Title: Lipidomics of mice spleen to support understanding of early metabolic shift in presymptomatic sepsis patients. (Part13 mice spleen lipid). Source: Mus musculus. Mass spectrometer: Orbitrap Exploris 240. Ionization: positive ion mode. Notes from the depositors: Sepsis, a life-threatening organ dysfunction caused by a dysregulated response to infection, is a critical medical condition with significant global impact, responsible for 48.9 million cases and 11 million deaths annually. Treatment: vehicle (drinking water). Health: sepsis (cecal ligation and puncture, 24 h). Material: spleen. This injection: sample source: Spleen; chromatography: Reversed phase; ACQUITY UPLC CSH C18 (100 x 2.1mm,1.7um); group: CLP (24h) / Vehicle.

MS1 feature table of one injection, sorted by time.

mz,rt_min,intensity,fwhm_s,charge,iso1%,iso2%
1258.397,15.65,3.5e5,4,1,124,-
1445.022,15.66,3.7e5,6,1,86,45
1471.037,15.67,1.7e6,5,1,90,43
1475.991,15.67,3.7e5,5,1,87,52
1188.392,15.69,6.1e5,4,1,74,39
1186.394,15.69,4.8e5,3,1,103,-
936.781,15.70,3.4e6,4,1,74,26
885.673,15.70,2.7e6,4,1,65,20
922.766,15.70,1.8e6,4,1,66,23
908.749,15.70,1.4e6,4,1,65,21
901.647,15.70,1.2e6,4,1,66,26
1497.053,15.70,6.7e5,4,1,85,37
863.691,15.70,4.6e5,4,1,79,22
740.676,15.73,4.5e5,7,1,52,16
1304.439,15.74,1.8e6,3,1,129,-
1360.501,15.74,2.7e5,3,1,129,-
792.707,15.76,3.4e5,8,1,50,21
1138.810,15.78,5.1e5,4,2,144,-
818.723,15.79,4.3e5,5,1,62,-
920.771,15.80,2.9e5,4,1,69,40
637.017,15.81,2.8e5,4,2,86,-
844.739,15.83,7.3e5,5,1,64,23
849.695,15.83,4.0e5,5,1,57,21
1276.353,15.85,1.5e6,4,1,122,-
870.755,15.87,9.9e5,7,1,67,24
1333.416,15.87,4.2e5,3,1,102,92
1332.416,15.87,3.0e5,4,-,-,-
875.709,15.88,5.3e5,7,1,55,19
891.685,15.88,3.7e5,6,1,59,25
1260.411,15.88,2.8e5,3,1,117,-
917.700,15.89,6.9e5,4,1,63,39
1473.053,15.89,3.8e5,5,1,90,40
924.800,15.89,3.0e5,5,1,60,-
896.770,15.90,2.0e6,4,1,62,38
901.726,15.90,9.1e5,5,1,68,-
1175.820,15.90,4.5e5,4,2,150,-
938.817,15.90,3.8e5,4,1,68,41
952.833,15.91,6.5e5,5,1,62,44
926.815,15.91,3.7e5,7,-,-,-
742.675,15.92,2.2e6,9,1,51,15
728.659,15.92,1.7e6,9,1,52,15
1378.458,15.92,1.1e6,3,1,134,-
683.601,15.92,1.1e6,10,1,45,15
1435.521,15.92,3.0e5,3,1,93,68
721.553,15.93,1.4e6,9,1,42,13
989.848,15.94,4.1e5,4,1,73,-
920.770,15.94,3.8e5,5,1,61,-
946.786,15.94,3.8e5,5,1,68,-
495.428,15.94,3.5e5,4,2,66,-
862.770,15.99,4.3e5,3,2,98,-
824.767,16.00,5.8e5,8,1,55,20
903.727,16.01,4.5e5,12,1,44,-
1351.373,16.04,1.5e6,3,1,108,86
1350.372,16.04,1.0e6,3,-,-,-
1406.434,16.04,2.9e5,3,1,133,-
768.708,16.07,6.2e5,7,1,47,-
896.770,16.07,5.6e5,4,1,59,-
927.741,16.07,3.5e5,4,1,55,-
799.678,16.07,3.1e5,7,1,56,-
901.726,16.07,3.0e5,4,1,58,-
922.786,16.08,6.2e5,4,1,66,-
794.723,16.08,5.7e5,7,1,54,-
850.785,16.08,2.9e5,5,1,61,22
876.801,16.10,7.7e5,5,1,58,19
1452.477,16.10,7.5e5,4,1,132,-
820.739,16.11,1.8e6,5,1,60,20
825.695,16.11,8.3e5,5,1,65,19
841.669,16.11,4.8e5,5,1,59,26
862.786,16.11,3.5e5,5,1,56,-
851.710,16.12,2.0e6,4,1,61,21
900.279,16.12,1.4e6,3,2,88,-
902.818,16.12,1.2e6,6,1,61,25
867.684,16.12,1.1e6,4,1,56,22
888.802,16.12,8.3e5,4,1,59,-
899.279,16.12,5.4e5,3,-,-,-
877.726,16.16,3.5e6,5,1,58,20
893.700,16.16,2.1e6,5,1,60,22
928.832,16.17,3.3e6,4,1,59,20
914.818,16.17,1.4e6,5,1,66,24
954.848,16.18,3.3e6,4,1,67,28
919.715,16.18,2.3e6,4,1,64,26
940.833,16.18,1.5e6,4,1,67,28
926.816,16.18,9.2e5,4,1,75,-
922.785,16.21,3.8e5,4,1,75,-
948.801,16.21,2.8e5,7,1,63,-
1424.391,16.22,9.8e5,3,1,131,-
787.677,16.22,2.7e5,8,1,62,-
782.723,16.23,4.5e5,9,1,52,-
1100.312,16.26,2.7e6,3,-,-,-
936.288,16.27,6.3e5,3,2,175,-
860.770,16.29,3.0e5,5,1,64,-
898.785,16.35,5.6e5,5,-,-,-
924.801,16.35,4.9e5,7,1,70,-
903.742,16.35,3.6e5,5,-,-,-
1137.321,16.37,2.2e6,3,-,-,-
855.814,16.37,5.6e5,4,-,-,-
849.722,16.37,4.0e5,4,-,-,-
828.792,16.38,2.6e6,4,-,-,-
884.855,16.38,1.1e6,4,-,-,-
833.748,16.38,1.1e6,4,-,-,-
856.819,16.38,8.2e5,4,-,-,-
870.836,16.38,5.7e5,4,-,-,-
913.895,16.38,4.0e5,4,1,53,-
899.877,16.38,3.7e5,4,1,63,-
822.754,16.39,2.4e6,5,1,60,24
973.798,16.39,1.6e6,3,2,122,-
796.739,16.39,1.4e6,6,1,50,17
827.710,16.39,9.4e5,4,1,50,-
973.298,16.39,6.8e5,3,-,-,-
864.801,16.39,4.3e5,5,1,69,-
843.683,16.39,3.3e5,5,1,79,-
723.534,16.39,3.0e5,40,-,-,-
878.815,16.40,1.2e6,5,1,57,16
852.800,16.40,7.5e5,6,1,47,24
801.692,16.40,4.7e5,6,1,53,18
1498.411,16.40,3.8e5,3,1,118,-
853.726,16.42,3.1e6,5,1,58,18
890.817,16.42,1.5e6,5,1,65,48
869.699,16.42,1.4e6,5,1,55,25
202.078,16.43,1.3e6,9,1,13,-
942.849,16.44,2.8e6,5,1,62,30
921.731,16.44,2.7e6,5,1,69,27
928.832,16.44,1.9e6,4,1,60,-
982.880,16.46,4.1e5,5,1,65,-
1174.331,16.47,1.5e6,3,2,210,-
926.816,16.47,1.1e6,5,1,69,-
931.773,16.47,3.4e5,5,1,68,-
1010.307,16.51,4.8e5,3,2,191,-
866.817,16.53,3.7e5,8,1,59,24
810.755,16.54,6.2e5,9,1,53,18
862.786,16.54,3.3e5,6,1,65,-
815.710,16.54,3.2e5,8,1,60,24
1211.340,16.57,1.0e6,3,2,230,-
888.801,16.57,3.9e5,5,1,60,-
1047.817,16.62,7.4e5,3,2,148,-
1047.317,16.62,3.6e5,3,-,-,-
1248.850,16.67,1.8e6,3,2,147,-
1248.349,16.67,6.9e5,3,-,-,-
906.848,16.69,3.5e6,4,1,57,16
855.741,16.69,2.3e6,4,1,54,18
824.770,16.69,2.2e6,5,1,54,20
897.731,16.69,2.1e6,5,1,66,23
918.849,16.69,2.0e6,4,1,61,28
871.715,16.69,1.1e6,4,1,66,23
892.832,16.69,1.0e6,4,1,63,-
866.817,16.69,4.2e5,5,1,69,24
845.700,16.69,4.1e5,5,1,53,21
923.746,16.70,1.9e6,5,1,63,26
930.847,16.70,1.8e6,4,1,63,-
944.864,16.70,1.7e6,5,1,70,29
880.832,16.70,1.3e6,5,1,54,13
829.726,16.70,8.3e5,5,1,56,24
928.833,16.71,1.4e6,4,1,74,-
984.895,16.71,6.4e5,4,1,71,43
933.789,16.71,5.0e5,4,1,75,26
949.761,16.71,3.5e5,4,1,50,22
956.863,16.71,2.8e5,4,1,74,-
970.880,16.71,2.7e5,5,1,66,-
1084.827,16.72,5.9e5,3,2,129,-
1285.860,16.76,1.2e6,3,2,173,-
1285.359,16.76,4.9e5,3,-,-,-
1322.869,16.83,8.7e5,3,2,176,-
838.786,16.85,5.2e5,8,1,53,16
894.849,16.85,3.6e5,7,1,63,24
1322.369,16.85,3.2e5,4,-,-,-
1026.996,16.87,4.9e5,3,1,72,32
1316.294,16.87,4.0e5,3,1,98,46
774.690,16.87,2.8e5,9,1,30,-
675.678,16.88,2.3e6,3,1,51,11
1332.318,16.88,8.1e5,3,-,-,-
680.634,16.88,7.5e5,5,1,52,14
1354.252,16.88,6.0e5,5,1,107,55
1337.260,16.88,4.1e5,5,-,-,-
700.597,16.88,3.5e5,36,1,30,-
696.607,16.88,2.9e5,5,1,56,-
548.504,16.88,2.7e5,8,1,36,-
1326.278,16.89,3.6e5,3,1,115,52
1359.878,16.92,7.6e5,3,2,181,-
1158.846,16.92,3.7e5,3,2,136,-
904.833,16.96,2.0e6,5,1,62,25
960.895,16.96,1.2e6,4,1,68,24
878.817,16.96,1.1e6,5,1,67,-
909.789,16.96,9.5e5,5,1,63,19
934.879,16.96,7.7e5,5,1,63,22
930.848,16.96,5.9e5,5,1,69,-
883.772,16.96,5.4e5,5,1,60,19
925.762,16.96,4.9e5,5,1,56,24
946.880,16.96,3.9e5,5,1,61,24
935.805,16.96,3.1e5,5,1,49,-
986.911,16.96,3.1e5,5,1,73,34
852.801,16.97,9.1e5,4,1,61,17
908.864,16.97,6.8e5,4,1,47,17
857.757,16.97,4.4e5,5,1,59,16
1433.897,17.07,3.3e5,3,2,179,-
880.833,17.23,6.5e5,4,1,63,23
936.896,17.23,4.2e5,4,1,64,22
885.789,17.23,3.4e5,4,1,65,-
908.864,17.46,3.9e5,5,1,55,20
1195.124,17.79,6.0e5,4,1,86,42
1263.187,18.02,1.1e6,4,1,104,50
1331.250,18.24,3.9e5,4,1,117,66
371.240,19.65,4.5e5,248,-,-,-
488.301,19.87,5.3e5,4,-,-,-
488.301,20.13,7.7e5,4,-,-,-
228.105,20.68,8.1e5,178,-,-,-
216.923,20.95,3.4e5,212,-,-,-
360.363,20.99,3.1e6,4,1,27,4
304.300,20.99,7.0e5,4,1,21,-
721.579,20.99,5.9e5,297,1,47,13
368.425,20.99,4.6e5,3,1,22,-
332.331,20.99,3.4e5,4,1,24,-
217.105,20.99,3.3e5,51,-,-,-
848.516,20.99,3.3e5,10,1,65,-
616.463,20.99,3.2e5,10,-,-,-
892.542,20.99,3.1e5,4,1,51,-
496.421,20.99,2.8e5,291,-,-,-
760.463,20.99,2.7e5,96,1,64,-
488.301,21.00,3.8e5,3,-,-,-
295.957,21.01,5.5e5,7,-,-,-
226.952,21.02,1.4e6,8,1,3,-
430.914,21.02,6.7e5,7,-,-,-
362.926,21.02,4.7e5,7,-,-,-
498.901,21.02,3.5e5,7,-,-,-
272.944,21.03,4.8e5,9,-,-,-
395.411,21.03,3.9e5,4,1,24,-
566.889,21.03,3.7e5,5,-,-,-
634.876,21.03,3.1e5,5,-,-,-
408.919,21.03,3.1e5,7,1,18,-
242.925,21.03,2.9e5,5,-,-,-
288.922,21.04,7.6e5,13,1,4,-
424.897,21.04,3.2e5,7,-,-,-
